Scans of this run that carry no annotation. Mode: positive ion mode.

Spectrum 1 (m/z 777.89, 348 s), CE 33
moz:463.35, ab:2 | moz:495.54, ab:2 | moz:496.52, ab:4 | moz:497.59, ab:46 | moz:498.53, ab:12 | moz:521.48, ab:100 | moz:522.42, ab:25 | moz:523.55, ab:1 | moz:573.68, ab:3 | moz:591.67, ab:1
moz:595.73, ab:28 | moz:719.50, ab:81 | moz:720.20, ab:1

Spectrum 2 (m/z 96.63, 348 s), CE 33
moz:95.87, ab:100 | moz:96.87, ab:15

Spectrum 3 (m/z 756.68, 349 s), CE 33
moz:478.45, ab:40 | moz:483.66, ab:21 | moz:495.58, ab:13 | moz:496.72, ab:38 | moz:497.49, ab:41 | moz:500.51, ab:100 | moz:501.53, ab:32 | moz:573.81, ab:18 | moz:575.29, ab:13 | moz:607.47, ab:18
moz:724.86, ab:12 | moz:736.64, ab:13 | moz:738.28, ab:20 | moz:739.80, ab:22

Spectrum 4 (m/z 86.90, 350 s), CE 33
moz:54.98, ab:1 | moz:86.86, ab:100

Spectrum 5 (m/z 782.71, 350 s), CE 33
moz:481.69, ab:3 | moz:497.52, ab:16 | moz:498.53, ab:21 | moz:499.52, ab:4 | moz:502.41, ab:6 | moz:505.31, ab:4 | moz:523.63, ab:13 | moz:524.59, ab:15 | moz:596.57, ab:5 | moz:597.58, ab:17
moz:720.54, ab:21 | moz:721.65, ab:100 | moz:722.61, ab:19 | moz:723.83, ab:2

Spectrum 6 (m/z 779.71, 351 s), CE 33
moz:463.45, ab:1 | moz:496.57, ab:2 | moz:497.55, ab:8 | moz:498.64, ab:2 | moz:522.45, ab:2 | moz:523.53, ab:6 | moz:524.55, ab:2 | moz:574.64, ab:1 | moz:595.66, ab:21 | moz:596.68, ab:9
moz:597.70, ab:1 | moz:719.57, ab:100 | moz:720.58, ab:32 | moz:721.66, ab:6

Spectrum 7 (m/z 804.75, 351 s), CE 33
moz:465.42, ab:1 | moz:599.62, ab:2 | moz:621.62, ab:29 | moz:622.69, ab:11 | moz:745.58, ab:100 | moz:746.56, ab:26

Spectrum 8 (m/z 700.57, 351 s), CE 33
moz:269.08, ab:5 | moz:357.31, ab:73 | moz:358.34, ab:12 | moz:375.24, ab:9 | moz:385.43, ab:6 | moz:411.49, ab:5 | moz:429.32, ab:97 | moz:430.47, ab:17 | moz:537.59, ab:9 | moz:538.75, ab:4
moz:631.29, ab:5 | moz:681.42, ab:33 | moz:682.42, ab:7 | moz:683.42, ab:100

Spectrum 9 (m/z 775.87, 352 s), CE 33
moz:493.39, ab:7 | moz:495.46, ab:100 | moz:496.44, ab:21 | moz:519.49, ab:2 | moz:521.46, ab:43 | moz:522.49, ab:9 | moz:523.49, ab:3 | moz:613.70, ab:1

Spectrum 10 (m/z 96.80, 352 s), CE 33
moz:95.89, ab:100 | moz:96.93, ab:15

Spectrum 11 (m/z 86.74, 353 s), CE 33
moz:54.94, ab:1 | moz:68.96, ab:1 | moz:69.90, ab:1 | moz:86.84, ab:100

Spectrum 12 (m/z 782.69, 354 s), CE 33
moz:481.50, ab:31 | moz:483.31, ab:33 | moz:497.56, ab:100 | moz:498.60, ab:100 | moz:502.69, ab:93 | moz:503.55, ab:30 | moz:507.35, ab:43 | moz:509.63, ab:75 | moz:523.56, ab:49 | moz:524.54, ab:68
moz:721.64, ab:66 | moz:747.64, ab:29 | moz:763.30, ab:33 | moz:765.17, ab:58

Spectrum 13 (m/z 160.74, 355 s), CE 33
moz:90.78, ab:6 | moz:91.81, ab:5 | moz:92.87, ab:2 | moz:105.99, ab:1 | moz:107.03, ab:2 | moz:117.06, ab:2 | moz:128.12, ab:8 | moz:128.89, ab:100 | moz:130.03, ab:2 | moz:131.90, ab:2
moz:133.00, ab:2 | moz:142.19, ab:5 | moz:143.16, ab:16 | moz:144.05, ab:10

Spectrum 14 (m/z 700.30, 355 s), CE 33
moz:269.29, ab:3 | moz:357.37, ab:20 | moz:358.34, ab:5 | moz:375.22, ab:2 | moz:411.55, ab:2 | moz:427.41, ab:2 | moz:429.36, ab:45 | moz:430.33, ab:9 | moz:523.27, ab:2 | moz:600.09, ab:1
moz:631.09, ab:2 | moz:680.77, ab:3 | moz:681.64, ab:8 | moz:683.44, ab:100

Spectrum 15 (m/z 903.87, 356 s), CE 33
moz:537.52, ab:19 | moz:538.53, ab:18 | moz:581.36, ab:11 | moz:602.91, ab:14 | moz:603.75, ab:76 | moz:604.77, ab:34 | moz:607.44, ab:18 | moz:623.54, ab:30 | moz:624.68, ab:25 | moz:625.57, ab:100
moz:626.51, ab:30 | moz:885.18, ab:18 | moz:885.84, ab:74 | moz:886.74, ab:43

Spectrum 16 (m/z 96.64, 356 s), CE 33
moz:95.80, ab:100 | moz:96.96, ab:13

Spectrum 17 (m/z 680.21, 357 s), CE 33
moz:505.60, ab:3 | moz:607.49, ab:4 | moz:633.92, ab:1 | moz:647.78, ab:1 | moz:661.59, ab:2 | moz:663.00, ab:18 | moz:663.64, ab:100

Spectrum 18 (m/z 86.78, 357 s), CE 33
moz:86.03, ab:8 | moz:86.91, ab:100

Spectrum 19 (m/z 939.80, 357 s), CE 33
moz:347.17, ab:2 | moz:405.16, ab:3 | moz:497.44, ab:7 | moz:498.51, ab:2 | moz:521.55, ab:7 | moz:522.59, ab:2 | moz:657.64, ab:1 | moz:659.62, ab:100 | moz:660.64, ab:26 | moz:683.59, ab:100
moz:684.56, ab:29 | moz:777.83, ab:12 | moz:778.87, ab:6

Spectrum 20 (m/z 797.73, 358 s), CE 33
moz:519.45, ab:100 | moz:520.41, ab:23 | moz:617.67, ab:2 | moz:779.61, ab:1

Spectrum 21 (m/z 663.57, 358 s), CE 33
moz:495.47, ab:8 | moz:551.51, ab:58 | moz:552.44, ab:1 | moz:607.48, ab:100 | moz:608.56, ab:2

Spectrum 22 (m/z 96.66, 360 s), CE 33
moz:95.90, ab:100 | moz:96.93, ab:12

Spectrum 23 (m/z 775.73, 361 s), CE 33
moz:497.50, ab:47 | moz:498.50, ab:10 | moz:519.35, ab:100 | moz:520.43, ab:24

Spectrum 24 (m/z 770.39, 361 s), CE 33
moz:261.28, ab:38 | moz:335.55, ab:25 | moz:463.61, ab:24 | moz:469.43, ab:70 | moz:495.49, ab:82 | moz:522.92, ab:27 | moz:523.78, ab:100 | moz:573.82, ab:60 | moz:577.80, ab:34 | moz:579.67, ab:25
moz:591.51, ab:93 | moz:597.75, ab:22 | moz:735.72, ab:78 | moz:739.66, ab:22

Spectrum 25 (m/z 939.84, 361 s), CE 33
moz:347.28, ab:2 | moz:405.41, ab:3 | moz:497.52, ab:4 | moz:521.46, ab:6 | moz:522.59, ab:1 | moz:659.55, ab:60 | moz:660.57, ab:16 | moz:683.53, ab:100 | moz:684.53, ab:28 | moz:777.68, ab:9
moz:778.71, ab:4

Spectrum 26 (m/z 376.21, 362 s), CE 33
moz:341.38, ab:3 | moz:359.15, ab:100

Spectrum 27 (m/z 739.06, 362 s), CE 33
moz:449.45, ab:6 | moz:450.48, ab:7 | moz:482.57, ab:67 | moz:483.41, ab:100 | moz:484.51, ab:22 | moz:493.54, ab:10 | moz:510.41, ab:7 | moz:511.58, ab:16 | moz:556.89, ab:7 | moz:557.71, ab:39
moz:574.66, ab:12 | moz:575.66, ab:43 | moz:719.71, ab:53 | moz:720.73, ab:14

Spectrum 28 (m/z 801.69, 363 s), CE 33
moz:521.40, ab:100 | moz:522.44, ab:23

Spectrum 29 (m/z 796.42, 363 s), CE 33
moz:337.36, ab:4 | moz:491.57, ab:1 | moz:519.48, ab:100 | moz:523.66, ab:4 | moz:599.69, ab:10 | moz:617.70, ab:46 | moz:736.80, ab:4 | moz:737.73, ab:1 | moz:761.67, ab:3

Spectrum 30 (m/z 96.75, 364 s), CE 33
moz:95.84, ab:100 | moz:96.94, ab:19

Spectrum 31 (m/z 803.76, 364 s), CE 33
moz:519.38, ab:3 | moz:520.69, ab:9 | moz:521.43, ab:60 | moz:522.46, ab:100 | moz:523.49, ab:19 | moz:524.54, ab:6

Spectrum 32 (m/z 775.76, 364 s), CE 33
moz:497.50, ab:34 | moz:498.66, ab:7 | moz:519.47, ab:100 | moz:520.47, ab:25

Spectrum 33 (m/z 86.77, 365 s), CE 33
moz:85.98, ab:7 | moz:86.94, ab:100

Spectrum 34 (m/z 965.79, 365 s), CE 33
moz:405.37, ab:4 | moz:521.50, ab:7 | moz:522.61, ab:3 | moz:523.49, ab:7 | moz:681.62, ab:15 | moz:682.99, ab:17 | moz:683.64, ab:86 | moz:684.76, ab:38 | moz:685.64, ab:100 | moz:686.60, ab:30
moz:687.64, ab:6 | moz:688.50, ab:3 | moz:803.72, ab:15 | moz:804.88, ab:5

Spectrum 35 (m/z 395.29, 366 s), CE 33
moz:152.14, ab:1 | moz:153.01, ab:100 | moz:264.20, ab:4 | moz:264.93, ab:22

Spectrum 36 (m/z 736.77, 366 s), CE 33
moz:320.40, ab:4 | moz:449.55, ab:8 | moz:482.53, ab:100 | moz:483.57, ab:20 | moz:492.50, ab:9 | moz:510.56, ab:15 | moz:511.67, ab:3 | moz:552.64, ab:3 | moz:556.55, ab:24 | moz:557.70, ab:8
moz:574.66, ab:21 | moz:575.87, ab:8 | moz:718.80, ab:29 | moz:719.86, ab:11

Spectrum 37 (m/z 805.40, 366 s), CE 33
moz:519.56, ab:41 | moz:520.42, ab:85 | moz:521.41, ab:100 | moz:522.53, ab:26 | moz:523.47, ab:42 | moz:524.41, ab:67 | moz:525.47, ab:75 | moz:526.58, ab:8 | moz:547.33, ab:2 | moz:736.89, ab:3

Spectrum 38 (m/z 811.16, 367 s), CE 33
moz:417.37, ab:100

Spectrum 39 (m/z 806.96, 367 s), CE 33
moz:336.68, ab:48 | moz:465.27, ab:31 | moz:505.51, ab:34 | moz:521.37, ab:100 | moz:522.35, ab:57 | moz:523.17, ab:40 | moz:525.66, ab:26 | moz:526.49, ab:32 | moz:527.57, ab:82 | moz:577.71, ab:21
moz:622.03, ab:22 | moz:702.43, ab:49 | moz:757.63, ab:22 | moz:777.72, ab:23

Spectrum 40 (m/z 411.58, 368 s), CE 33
moz:246.54, ab:28 | moz:298.54, ab:22 | moz:322.48, ab:18 | moz:354.31, ab:80 | moz:355.29, ab:31 | moz:366.33, ab:17 | moz:368.73, ab:30 | moz:374.57, ab:27 | moz:376.36, ab:16 | moz:379.26, ab:79
moz:380.31, ab:36 | moz:393.06, ab:100 | moz:394.00, ab:55 | moz:394.71, ab:19

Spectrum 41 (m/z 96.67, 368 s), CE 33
moz:95.91, ab:100 | moz:97.00, ab:55

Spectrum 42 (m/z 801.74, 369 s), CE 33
moz:519.55, ab:100 | moz:520.55, ab:20 | moz:521.60, ab:1 | moz:523.52, ab:68 | moz:524.49, ab:16

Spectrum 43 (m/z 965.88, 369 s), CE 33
moz:347.25, ab:1 | moz:405.17, ab:2 | moz:519.58, ab:7 | moz:520.48, ab:2 | moz:525.59, ab:3 | moz:526.60, ab:1 | moz:681.51, ab:100 | moz:682.55, ab:29 | moz:683.62, ab:3 | moz:685.55, ab:3
moz:687.58, ab:42 | moz:688.71, ab:11 | moz:803.87, ab:8 | moz:804.92, ab:4

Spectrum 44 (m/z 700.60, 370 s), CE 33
moz:357.34, ab:2 | moz:429.39, ab:4 | moz:681.64, ab:2 | moz:683.43, ab:100

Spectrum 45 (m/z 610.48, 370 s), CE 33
moz:267.13, ab:12 | moz:313.32, ab:100 | moz:314.34, ab:20 | moz:335.32, ab:20 | moz:336.36, ab:19 | moz:337.36, ab:50 | moz:355.13, ab:88 | moz:356.25, ab:16 | moz:573.74, ab:9 | moz:574.76, ab:39
moz:575.65, ab:52 | moz:591.70, ab:27 | moz:592.60, ab:75 | moz:593.68, ab:25

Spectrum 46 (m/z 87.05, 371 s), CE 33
moz:85.97, ab:8 | moz:86.88, ab:100

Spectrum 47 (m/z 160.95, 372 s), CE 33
moz:127.87, ab:5 | moz:128.85, ab:100 | moz:142.04, ab:1 | moz:143.04, ab:6 | moz:144.06, ab:4 | moz:146.37, ab:1 | moz:160.93, ab:2

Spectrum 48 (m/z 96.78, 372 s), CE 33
moz:95.87, ab:100 | moz:96.96, ab:34

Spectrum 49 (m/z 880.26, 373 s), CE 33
moz:287.07, ab:18 | moz:540.51, ab:13 | moz:577.66, ab:34 | moz:578.70, ab:54 | moz:579.62, ab:100 | moz:580.66, ab:15 | moz:599.39, ab:16 | moz:600.47, ab:17 | moz:601.52, ab:14 | moz:604.90, ab:24
moz:605.66, ab:29 | moz:606.75, ab:15 | moz:607.71, ab:42 | moz:861.64, ab:26

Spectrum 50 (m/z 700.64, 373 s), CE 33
moz:357.39, ab:2 | moz:429.35, ab:3 | moz:681.58, ab:1 | moz:682.90, ab:12 | moz:683.51, ab:100

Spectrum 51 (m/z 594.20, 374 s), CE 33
moz:243.20, ab:2 | moz:261.31, ab:1 | moz:285.28, ab:1 | moz:299.39, ab:1 | moz:309.50, ab:1 | moz:355.15, ab:1 | moz:397.38, ab:100 | moz:532.49, ab:1 | moz:533.40, ab:1 | moz:559.53, ab:1
moz:575.52, ab:1 | moz:576.85, ab:1

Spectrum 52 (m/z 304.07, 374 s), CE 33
moz:110.84, ab:2 | moz:199.03, ab:23 | moz:229.10, ab:1 | moz:241.01, ab:1 | moz:269.15, ab:1 | moz:271.30, ab:2 | moz:272.53, ab:1 | moz:286.30, ab:32 | moz:286.93, ab:100

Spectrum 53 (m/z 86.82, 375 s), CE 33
moz:68.95, ab:1 | moz:69.97, ab:1 | moz:86.82, ab:100

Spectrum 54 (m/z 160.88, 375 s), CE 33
moz:117.02, ab:1 | moz:127.79, ab:4 | moz:128.90, ab:100 | moz:129.96, ab:1 | moz:133.08, ab:1 | moz:141.86, ab:1 | moz:143.00, ab:7 | moz:144.04, ab:6 | moz:160.99, ab:2

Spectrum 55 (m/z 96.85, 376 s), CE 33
moz:95.85, ab:100 | moz:96.87, ab:37

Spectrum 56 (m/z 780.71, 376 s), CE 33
moz:481.51, ab:36 | moz:500.41, ab:91 | moz:502.38, ab:49 | moz:503.63, ab:44 | moz:507.64, ab:87 | moz:520.58, ab:89 | moz:521.64, ab:53 | moz:591.53, ab:82 | moz:707.78, ab:34 | moz:721.81, ab:45
moz:741.72, ab:36 | moz:745.85, ab:100 | moz:761.60, ab:49 | moz:762.99, ab:62

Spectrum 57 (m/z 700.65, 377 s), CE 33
moz:357.29, ab:3 | moz:429.28, ab:7 | moz:430.37, ab:2 | moz:519.63, ab:2 | moz:537.49, ab:1 | moz:681.63, ab:17 | moz:683.47, ab:100

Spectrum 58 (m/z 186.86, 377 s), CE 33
moz:87.87, ab:6 | moz:122.92, ab:5 | moz:127.07, ab:3 | moz:141.97, ab:4 | moz:149.85, ab:3 | moz:151.06, ab:9 | moz:152.01, ab:3 | moz:153.91, ab:18 | moz:154.94, ab:44 | moz:157.54, ab:3
moz:159.02, ab:3 | moz:168.26, ab:28 | moz:169.03, ab:100 | moz:169.94, ab:14

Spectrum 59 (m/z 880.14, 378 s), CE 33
moz:286.86, ab:14 | moz:577.70, ab:10 | moz:578.47, ab:12 | moz:579.61, ab:18 | moz:597.44, ab:11 | moz:601.65, ab:100 | moz:602.67, ab:24 | moz:604.73, ab:11 | moz:605.79, ab:7 | moz:618.33, ab:7
moz:619.32, ab:13 | moz:737.80, ab:7 | moz:860.73, ab:12 | moz:861.55, ab:27

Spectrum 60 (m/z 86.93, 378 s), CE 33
moz:85.93, ab:6 | moz:86.89, ab:100

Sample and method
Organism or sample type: Nicotiana tabacum
Material: leaf
Strain: White Burley
Method: LC-MS positive ion mode, Thermo LTQ
Data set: M-CMV infected Nicotiana tabacum
Repository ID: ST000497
